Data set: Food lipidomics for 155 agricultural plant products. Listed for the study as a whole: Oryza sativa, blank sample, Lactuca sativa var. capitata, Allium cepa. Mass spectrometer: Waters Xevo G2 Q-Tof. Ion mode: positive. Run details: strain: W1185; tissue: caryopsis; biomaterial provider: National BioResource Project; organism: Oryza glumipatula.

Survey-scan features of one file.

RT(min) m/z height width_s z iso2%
4.00 260.148 7.9e2 15 - -
4.00 181.124 6.2e2 11 - -
4.01 255.159 1.3e3 16 - -
4.01 229.147 1.0e3 5 - -
4.01 626.537 1.0e3 8 1 -
4.01 423.326 1.0e3 6 - -
4.01 420.311 9.8e2 10 - -
4.01 151.097 9.6e2 22 - -
4.01 778.524 7.4e2 3 - -
4.01 195.103 7.2e2 14 - -
4.01 125.062 6.7e2 5 - -
4.01 103.114 6.2e2 20 - -
4.01 766.567 6.1e2 7 - -
4.03 652.543 1.0e3 12 - -
4.03 980.587 8.1e2 6 - -
4.03 244.153 6.2e2 6 - -
4.03 269.143 6.1e2 5 - -
4.04 820.518 1.6e3 6 - -
4.04 707.537 1.1e3 5 - -
4.06 745.542 1.6e3 9 - -
4.06 859.527 1.4e3 5 - -
4.06 856.589 1.2e3 4 - -
4.06 577.515 9.9e2 4 - -
4.06 288.179 7.7e2 8 - -
4.06 195.125 7.7e2 16 - -
4.06 782.807 7.2e2 6 - -
4.06 213.152 6.1e2 5 - -
4.08 838.552 1.0e3 6 - -
4.08 624.513 6.3e2 6 - -
4.08 578.509 6.2e2 5 - -
4.09 269.167 8.7e2 6 - -
4.09 624.520 6.2e2 8 - -
4.10 636.482 1.5e3 7 - -
4.10 121.124 1.4e3 48 - -
4.10 193.145 7.2e2 11 - -
4.12 763.498 1.5e3 5 - -
4.12 420.321 1.4e3 9 - -
4.12 209.117 9.0e2 12 - -
4.12 157.085 8.7e2 13 - -
4.12 274.172 6.6e2 12 - -
4.12 271.191 6.3e2 10 - -
4.14 245.132 1.1e3 7 - -
4.14 269.137 7.8e2 8 - -
4.14 139.079 6.7e2 34 - -
4.18 213.112 8.3e2 20 - -
4.18 253.142 6.7e2 34 - -
4.18 255.166 6.6e2 10 - -
4.18 119.090 6.2e2 32 - -
4.22 770.555 1.2e3 11 - -
4.24 417.365 1.2e3 5 - -
4.24 183.098 9.5e2 5 - -
4.24 153.090 6.8e2 18 - -
4.27 400.358 9.9e2 13 - -
4.30 129.106 6.8e2 12 - -
4.35 788.572 1.3e3 16 - -
4.35 817.522 1.0e3 11 - -
4.39 399.347 8.1e2 18 - -
4.39 111.085 6.3e2 11 - -
4.41 225.117 7.8e2 29 - -
4.41 227.200 6.5e2 15 - -
4.41 253.144 6.3e2 13 - -
4.44 794.533 1.8e3 8 - -
4.44 185.120 9.4e2 55 - -
4.44 244.155 7.1e2 12 - -
4.44 269.138 6.2e2 13 - -
4.47 420.319 1.3e3 12 - -
4.47 114.093 1.1e3 13 - -
4.47 185.081 8.1e2 11 - -
4.47 101.060 6.7e2 12 - -
4.47 241.144 6.6e2 15 - -
4.47 115.077 6.5e2 37 - -
4.47 775.587 6.2e2 14 - -
4.47 338.343 6.0e2 27 - -
4.50 157.089 1.2e3 12 - -
4.52 628.555 1.5e3 13 - -
4.52 429.373 1.2e3 4 - -
4.52 562.527 1.1e3 13 - -
4.52 171.103 7.0e2 35 - -
4.54 288.181 8.7e2 30 - -
4.56 211.131 1.8e3 19 - -
4.56 967.630 1.8e3 8 - -
4.56 824.555 1.7e3 5 - -
4.58 963.692 1.1e3 9 - -
4.58 213.116 8.2e2 31 - -
4.58 141.094 7.9e2 10 - -
4.58 167.111 7.9e2 22 - -
4.61 129.103 1.4e3 14 - -
4.61 564.535 1.4e3 5 - -
4.61 205.087 9.2e2 38 - -
4.61 169.123 8.7e2 16 - -
4.61 243.123 7.9e2 23 - -
4.61 229.113 6.1e2 10 - -
4.63 183.104 1.5e3 28 - -
4.63 654.563 1.3e3 9 - -
4.63 787.468 8.6e2 10 - -
4.64 229.106 6.8e2 6 - -
4.64 137.100 6.2e2 8 - -
4.67 211.135 1.4e3 31 - -
4.67 260.153 8.0e2 14 - -
4.67 211.167 7.6e2 8 - -
